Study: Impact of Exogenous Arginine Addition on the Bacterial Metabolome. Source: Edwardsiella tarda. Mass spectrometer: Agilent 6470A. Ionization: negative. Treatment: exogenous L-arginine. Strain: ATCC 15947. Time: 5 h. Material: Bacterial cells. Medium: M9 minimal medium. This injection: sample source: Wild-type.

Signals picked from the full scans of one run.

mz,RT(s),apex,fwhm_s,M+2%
479.2399,512,3.8e6,5,-
425.2668,512,2.3e6,2,-
113.8100,512,1.4e6,5,-
468.2718,512,1.4e6,4,-
572.2979,512,8.9e5,3,-
113.8126,512,6.9e5,5,-
115.9422,512,6.8e5,6,-
608.2948,512,5.8e5,5,-
1033.4743,512,5.4e5,4,-
391.0014,512,4.6e5,11,-
508.2201,513,1.9e6,5,-
906.5133,513,1.4e6,3,-
991.5037,513,1.1e6,4,-
535.2399,513,1.1e6,3,-
510.2178,513,6.3e5,4,-
223.0275,513,5.8e5,7,-
563.3094,513,3.9e6,5,-
580.2204,513,9.0e5,4,-
604.1955,513,6.4e5,4,-
449.0433,513,5.9e5,9,-
1059.4906,513,4.9e5,3,-
722.2130,513,1.5e6,4,-
538.2776,513,1.2e6,10,-
648.2079,513,9.0e5,4,-
635.4790,513,8.9e5,3,-
636.2577,513,7.6e5,4,-
790.2003,513,6.9e5,3,-
129.5623,513,6.1e5,4,-
523.2283,514,3.0e6,5,-
543.3199,514,2.4e6,4,-
269.2119,514,6.7e5,8,-
239.0589,514,6.4e5,4,-
591.2157,514,5.9e5,4,-
112.9620,514,5.5e5,9,-
524.2987,514,5.0e5,6,-
544.2659,515,1.1e6,6,-
500.2782,515,7.0e5,5,-
680.3030,515,6.8e5,4,-
233.1579,515,6.2e5,5,-
480.2727,515,5.8e5,7,-
569.3357,515,1.5e6,4,-
221.9461,515,7.6e5,8,-
439.3653,515,5.7e5,4,-
271.2276,516,6.4e5,5,-
582.8798,516,5.8e5,8,-
377.1612,516,5.6e5,6,-
467.2407,516,5.4e5,5,-
503.2883,516,5.4e5,5,-
582.3047,516,1.7e6,5,-
496.2676,516,1.4e6,5,-
299.2586,516,8.6e5,9,-
267.1577,516,5.8e5,3,-
306.9187,516,5.7e5,8,-
566.3113,516,4.9e5,5,-
242.9430,517,3.8e6,8,-
144.9222,517,2.9e6,10,-
310.9306,517,2.0e6,8,-
378.9180,517,1.8e6,8,-
559.3151,517,1.7e6,5,-
198.9307,517,1.4e6,9,-
178.9621,517,8.5e5,9,-
238.9310,517,5.0e5,8,-
158.9774,518,2.0e6,8,63
226.9653,518,1.4e6,7,16
102.9555,518,7.3e5,8,-
294.9528,518,6.5e5,7,-
362.9407,518,4.5e5,7,-
514.8917,519,7.4e5,12,-
424.2627,519,6.3e5,4,-
379.1560,519,5.2e5,5,-
129.9745,519,1.9e6,9,-
446.9063,519,9.7e5,29,-
568.2884,519,7.3e5,8,-
656.8853,519,6.3e5,9,-
173.9251,519,5.4e5,12,-
607.1846,520,4.0e6,6,-
522.2827,520,3.2e6,6,-
152.9946,520,2.9e6,6,-
449.1920,520,1.5e6,4,-
585.3305,520,1.3e6,4,-
507.2835,520,9.2e5,5,-
576.2549,520,8.2e5,5,-
117.9273,520,3.6e6,8,-
722.2135,521,1.8e6,9,-
633.2012,521,1.7e6,5,-
117.9177,521,1.3e6,116,-
790.2013,521,8.9e5,5,-
648.2095,521,7.0e5,3,-
606.2872,521,6.2e5,1,-
623.2963,521,6.0e5,3,-
858.1880,521,4.7e5,2,-
579.2674,521,2.8e6,8,-
508.2194,521,2.2e6,8,38
133.9222,521,1.6e6,26,-
129.5623,521,7.1e5,8,-
313.1637,521,5.1e5,10,-
447.4325,522,2.6e6,5,-
832.4742,522,2.2e6,5,-
597.2786,522,1.1e6,14,-
604.1967,522,9.7e5,7,-
565.2882,522,6.6e5,6,-
130.9150,522,6.6e5,18,-
1060.4955,522,5.2e5,5,-
515.2892,522,8.4e5,4,-
454.2701,523,1.6e6,5,-
605.2853,523,1.5e6,7,-
423.2137,523,6.6e5,3,-
102.9306,523,6.0e5,14,-
876.5202,523,5.1e5,4,-
100.1709,523,3.4e6,3,-
453.1206,523,2.7e6,5,-
1374.7843,523,2.0e6,3,32
134.8933,523,1.7e6,3,-
100.2824,523,1.6e6,3,-
548.1939,523,1.2e6,4,-
224.8087,523,1.1e6,4,-
475.2608,523,8.7e5,3,-
889.5324,523,6.8e5,3,-
279.1631,523,5.7e5,6,-
225.3900,523,5.7e5,4,-
130.9168,523,4.7e5,8,-
196.0370,523,3.8e6,5,-
451.0866,523,3.5e6,5,-
520.2681,523,2.1e6,5,-
649.2765,523,1.3e6,9,-
113.0666,523,1.1e6,5,-
572.2984,523,1.1e6,4,-
225.6344,523,5.1e5,4,-
451.3120,524,2.7e6,5,-
448.4116,524,1.8e6,2,-
524.2987,524,1.0e6,5,-
225.3832,524,9.8e5,3,-
241.2166,524,8.6e5,4,-
1396.7668,524,8.4e5,5,-
492.2706,524,7.5e5,3,-
136.8904,524,5.3e5,5,-
373.0106,524,5.3e5,17,-
140.0340,524,4.8e5,33,-
112.8188,524,2.8e6,5,-
535.2408,524,2.0e6,6,-
214.0478,524,1.8e6,4,-
564.2579,524,1.3e6,5,-
224.8046,524,9.9e5,5,-
875.5175,524,8.1e5,6,-
140.0105,524,5.6e5,5,-
113.0692,524,5.5e5,2,-
389.2079,524,4.5e5,4,-
478.2564,525,2.9e6,4,-
991.5025,525,2.3e6,6,-
249.1486,525,2.0e6,4,-
494.2896,525,1.5e6,5,-
925.5233,525,1.5e6,5,-
584.2247,525,6.2e5,6,-
116.9036,525,4.7e5,23,-
115.8961,525,6.6e5,18,-
588.2435,525,6.4e5,3,-
117.9177,526,1.6e6,19,-
1059.4923,526,1.0e6,6,-
580.2214,526,9.5e5,9,-
622.2999,526,4.5e5,4,-
520.2541,526,2.4e6,3,-
590.2728,526,6.8e5,6,-
115.9420,526,6.6e5,8,-
529.2812,526,1.0e6,3,-
455.4158,526,6.6e5,6,-
509.2250,526,4.5e5,3,-
906.5130,527,1.0e6,4,-
932.5285,527,5.5e5,5,-
723.2168,527,4.8e5,4,-
596.2831,527,4.5e5,5,-
154.0498,527,4.5e5,16,-
479.2406,527,7.0e5,6,-
569.3357,528,2.6e6,5,-
113.8102,528,1.5e6,6,-
492.2337,528,9.2e5,13,-
591.2155,528,7.6e5,5,-
582.8796,528,5.0e5,15,-
269.2119,528,4.5e5,5,-
113.8127,528,4.5e5,7,-
481.4622,529,1.6e6,4,-
160.9755,529,1.1e6,15,-
249.1526,529,7.1e5,15,-
617.2321,530,2.5e6,5,-
226.9653,530,1.7e6,14,-
476.2777,530,1.6e6,4,-
588.8970,530,1.5e6,27,-
294.9527,530,7.1e5,14,-
461.2740,530,7.1e5,7,-
570.2836,530,6.9e5,5,-
221.9462,530,5.2e5,10,-
538.2781,531,2.7e6,6,-
536.2624,531,2.5e6,10,-
120.3172,531,2.1e6,5,-
685.2201,531,1.1e6,5,-
120.5650,531,1.1e6,6,-
275.1684,531,7.2e5,11,-
526.2921,531,6.6e5,5,-
113.0059,531,5.2e5,9,-
238.9310,531,5.0e5,16,-
753.2090,531,4.7e5,5,-
